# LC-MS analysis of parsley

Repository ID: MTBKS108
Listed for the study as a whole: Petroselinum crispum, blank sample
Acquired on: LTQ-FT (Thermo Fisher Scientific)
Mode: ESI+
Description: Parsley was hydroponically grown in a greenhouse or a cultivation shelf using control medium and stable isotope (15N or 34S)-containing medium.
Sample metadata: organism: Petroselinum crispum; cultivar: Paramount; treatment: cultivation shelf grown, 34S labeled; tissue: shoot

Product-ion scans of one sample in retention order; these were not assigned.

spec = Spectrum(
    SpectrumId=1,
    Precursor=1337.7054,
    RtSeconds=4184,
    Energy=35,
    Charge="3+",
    ms2=[(748.4587, 304), (773.3336, 184), (815.4537, 66), (915.0879, 140), (954.7793, 100), (1003.7485, 135), (1029.7657, 80), (1080.2646, 571), (1081.8665, 195), (1129.0679, 670), (1143.6997, 46), (1216.9391, 147), (1275.9620, 326), (1292.9410, 97), (1318.6957, 659), (1371.5187, 160), (1423.0637, 82), (1477.3214, 444), (1525.1115, 520), (1610.1151, 435), (1619.4535, 1000)]
)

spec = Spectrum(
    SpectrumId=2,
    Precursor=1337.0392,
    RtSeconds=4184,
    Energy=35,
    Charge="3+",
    ms2=[(747.3257, 198), (925.5275, 232), (1042.3507, 244), (1128.6146, 1000), (1318.6880, 307), (1622.5608, 238)]
)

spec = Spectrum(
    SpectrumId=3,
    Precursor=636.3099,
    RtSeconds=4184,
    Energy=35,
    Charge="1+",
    ms2=[(211.0853, 75), (236.9915, 61), (240.1163, 89), (279.2030, 41), (297.1929, 94), (315.2136, 272), (326.3190, 48), (361.1273, 796), (387.1962, 176), (404.2141, 176), (415.3383, 52), (425.3404, 99), (453.3979, 86), (490.3854, 151), (507.2059, 1000), (561.3975, 166), (617.9949, 112)]
)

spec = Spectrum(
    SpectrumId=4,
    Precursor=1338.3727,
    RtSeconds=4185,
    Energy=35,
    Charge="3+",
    ms2=[(590.0869, 221), (593.3326, 348), (957.7319, 256), (1020.5541, 194), (1021.1708, 180), (1083.2605, 309), (1128.5817, 298), (1161.4641, 229), (1163.7188, 197), (1211.1450, 379), (1217.2072, 476), (1266.9429, 367), (1371.5939, 278), (1372.2709, 917), (1372.8938, 232), (1421.0699, 586), (1421.7728, 498), (1477.3442, 1000), (1478.3248, 781), (1620.2484, 515), (1832.0475, 519), (1864.1674, 216)]
)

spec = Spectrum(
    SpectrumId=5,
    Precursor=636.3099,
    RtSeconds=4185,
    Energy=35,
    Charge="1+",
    ms2=[(211.0857, 89), (240.1172, 46), (297.2263, 64), (315.1290, 174), (327.2470, 42), (361.1760, 515), (362.3188, 124), (387.1773, 115), (404.2394, 106), (425.2621, 1000), (453.2819, 518), (490.4200, 83), (507.2733, 818), (508.2970, 167), (561.4023, 117), (618.4472, 52), (619.4675, 70)]
)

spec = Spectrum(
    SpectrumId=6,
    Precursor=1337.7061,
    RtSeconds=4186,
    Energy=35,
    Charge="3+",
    ms2=[(853.5246, 328), (1068.7301, 237), (1188.2705, 791), (1269.7239, 215), (1277.3552, 232), (1307.8706, 225), (1319.4302, 83), (1322.4753, 1000), (1377.7540, 376), (1445.7151, 418), (1561.3983, 655), (1610.1154, 335), (1619.5977, 961), (1908.4211, 134)]
)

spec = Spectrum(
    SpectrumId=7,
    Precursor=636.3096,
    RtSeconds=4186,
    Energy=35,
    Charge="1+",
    ms2=[(211.1297, 162), (225.0465, 58), (237.0996, 53), (240.0328, 118), (279.0403, 53), (297.2076, 132), (315.1815, 385), (326.2800, 68), (327.2165, 72), (361.2866, 887), (387.2908, 211), (404.2493, 259), (415.0362, 86), (425.2610, 233), (453.3191, 83), (488.3370, 61), (489.7219, 78), (490.4449, 120), (507.2808, 1000), (561.2863, 215), (617.3723, 92), (618.3520, 91)]
)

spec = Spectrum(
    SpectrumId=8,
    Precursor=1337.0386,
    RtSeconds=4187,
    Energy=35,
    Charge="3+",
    ms2=[(955.7172, 196), (996.2123, 226), (1029.0830, 989), (1093.9426, 204), (1158.8215, 914), (1166.7349, 213), (1174.3782, 260), (1183.9323, 121), (1229.5315, 174), (1250.8228, 354), (1256.8735, 571), (1263.3271, 328), (1291.2124, 248), (1304.1691, 379), (1371.4044, 1000), (1418.0636, 743), (1619.7838, 679)]
)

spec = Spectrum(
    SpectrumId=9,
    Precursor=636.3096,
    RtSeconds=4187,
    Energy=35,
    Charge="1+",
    ms2=[(191.1848, 45), (211.0554, 71), (237.0788, 45), (240.0370, 65), (297.1677, 67), (315.0677, 223), (325.1873, 45), (326.2742, 43), (327.3451, 47), (361.1962, 616), (362.2710, 126), (387.2914, 117), (404.2044, 213), (425.2454, 1000), (453.3898, 525), (490.4138, 108), (507.2780, 892), (508.3093, 183), (561.3071, 119), (618.3574, 41)]
)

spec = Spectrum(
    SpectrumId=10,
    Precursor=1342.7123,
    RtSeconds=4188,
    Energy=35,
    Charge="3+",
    ms2=[(494.1981, 372), (604.4187, 94), (961.4281, 132), (1052.7588, 357), (1210.2826, 288), (1371.6323, 674), (1393.1594, 466), (1419.4713, 902), (1618.7068, 1000)]
)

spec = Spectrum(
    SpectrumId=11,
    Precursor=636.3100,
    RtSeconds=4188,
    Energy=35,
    ms2=[(191.1031, 47), (211.0699, 107), (237.1225, 95), (239.9331, 114), (297.1624, 139), (315.1460, 216), (325.2386, 56), (360.7661, 198), (361.3682, 528), (387.1816, 240), (404.3425, 188), (415.3365, 41), (425.3180, 108), (453.3472, 88), (490.3441, 105), (507.2275, 1000), (561.3833, 104), (617.3325, 59), (618.3648, 58)]
)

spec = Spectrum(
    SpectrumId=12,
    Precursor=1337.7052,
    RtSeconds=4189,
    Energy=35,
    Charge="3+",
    ms2=[(524.1585, 648), (737.2570, 454), (985.3722, 301), (1169.0435, 489), (1175.0632, 551), (1226.9702, 193), (1262.5789, 302), (1309.9194, 834), (1328.8634, 173), (1478.2328, 144), (1575.7213, 1000), (1609.9269, 351), (1619.3882, 696), (1643.6400, 240)]
)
